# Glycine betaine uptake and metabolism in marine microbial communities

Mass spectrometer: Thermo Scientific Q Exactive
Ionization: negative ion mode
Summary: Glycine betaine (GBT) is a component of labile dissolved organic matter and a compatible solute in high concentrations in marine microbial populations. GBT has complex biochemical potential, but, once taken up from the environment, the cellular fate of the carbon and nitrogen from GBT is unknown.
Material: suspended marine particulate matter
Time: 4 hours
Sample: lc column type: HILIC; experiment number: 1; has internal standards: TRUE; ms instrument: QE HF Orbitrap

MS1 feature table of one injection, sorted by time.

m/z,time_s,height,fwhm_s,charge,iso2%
161.0460,1062,2.2e5,18,-,-
138.0662,1062,2.0e5,27,-,-
198.0780,1062,1.9e5,17,-,-
96.0080,1062,1.8e5,52,-,-
84.0079,1062,1.6e5,56,-,-
61.0169,1063,3.0e5,7,-,-
125.0346,1063,1.9e5,24,-,-
63.9994,1064,1.6e5,15,-,-
85.0283,1064,1.3e5,9,-,-
123.0189,1064,1.2e5,12,-,-
60.9669,1066,3.2e5,16,-,-
265.9104,1066,2.7e5,43,-,-
236.9147,1066,1.4e5,38,-,-
322.9185,1066,1.0e5,5,-,-
122.0349,1067,5.1e5,7,-,-
86.0236,1067,4.0e5,20,-,-
69.0081,1067,2.6e5,6,-,-
114.0185,1067,1.8e5,12,-,-
240.9463,1068,8.7e4,8,-,-
112.9980,1069,1.1e5,7,-,-
140.9646,1070,4.3e5,194,-,-
203.9285,1070,2.2e5,9,-,-
166.0535,1070,1.2e5,8,-,-
87.0188,1070,1.1e5,16,-,-
339.9045,1070,1.1e5,6,-,-
232.9241,1071,1.7e5,9,-,-
117.0183,1071,1.3e5,24,-,-
227.9788,1072,1.7e5,9,-,-
80.0105,1072,1.6e5,18,-,-
61.0095,1073,2.0e5,11,-,-
245.9138,1074,1.5e5,14,-,-
171.1383,1074,1.2e5,8,-,-
61.0029,1075,3.6e5,13,-,-
61.0368,1075,1.4e5,6,-,-
256.8908,1075,9.9e4,8,-,-
230.9671,1075,7.3e4,7,-,-
187.0620,1076,2.5e5,10,-,-
198.0780,1076,1.8e5,10,-,-
322.9190,1076,1.1e5,6,-,-
148.9610,1077,4.9e5,309,-,-
135.9441,1077,3.3e5,88,-,-
228.9321,1077,1.3e5,14,-,-
239.9496,1077,9.2e4,6,-,-
253.9026,1078,2.1e5,26,-,-
232.9242,1078,1.4e5,8,-,-
346.8770,1078,1.3e5,8,-,-
202.0732,1078,1.1e5,8,-,-
141.0005,1080,9.6e4,6,-,-
122.0349,1081,5.7e5,8,-,-
120.0557,1081,4.8e5,5,-,-
111.0553,1081,4.5e5,9,-,-
65.9972,1081,4.4e5,8,-,-
107.0240,1081,4.3e5,9,-,-
110.0349,1081,4.2e5,8,-,-
125.0346,1081,4.0e5,6,-,-
157.0511,1081,3.6e5,5,-,-
138.0663,1081,2.9e5,6,-,-
108.0192,1081,2.6e5,17,-,-
121.0397,1081,2.3e5,5,-,-
99.0189,1081,2.0e5,17,-,-
63.9995,1081,1.6e5,6,-,-
88.0028,1081,1.2e5,6,-,-
66.0086,1082,3.7e5,11,-,-
137.9396,1082,1.6e5,28,-,-
116.9333,1082,1.1e5,7,-,-
157.0116,1082,1.1e5,7,-,-
173.9769,1083,8.9e4,8,-,-
206.9521,1084,2.8e5,35,-,-
117.0182,1086,1.2e5,6,-,-
61.0359,1086,3.1e5,60,-,-
166.0535,1086,1.1e5,8,-,-
138.0187,1086,8.7e4,7,-,-
61.0021,1087,5.6e5,7,-,-
61.0096,1087,1.6e5,12,-,-
122.9665,1090,1.0e5,8,-,-
61.0169,1091,4.9e5,8,-,-
60.9664,1091,3.2e5,8,-,-
61.0038,1091,3.1e5,21,-,-
190.0731,1091,1.3e5,11,-,-
162.9593,1091,9.1e4,6,-,-
60.9672,1092,2.7e5,7,-,-
236.9147,1092,1.5e5,8,-,-
257.9214,1092,1.4e5,11,-,-
249.9703,1092,1.3e5,15,-,-
105.9348,1092,1.3e5,21,-,-
146.0351,1092,1.3e5,7,-,-
210.0784,1092,9.1e4,8,-,-
117.0182,1094,1.3e5,6,-,-
118.0400,1095,4.6e5,4,-,-
187.0620,1095,2.3e5,22,-,-
121.0509,1096,5.7e5,4,-,-
131.0354,1096,5.6e5,3,-,-
122.0349,1096,5.3e5,5,-,-
134.0350,1096,5.0e5,5,-,-
120.0556,1096,4.5e5,9,-,-
157.0512,1096,3.8e5,5,-,-
133.0510,1096,3.6e5,9,-,-
65.9972,1096,2.3e5,8,-,-
214.9334,1096,1.8e5,150,-,-
84.0079,1096,1.7e5,22,-,-
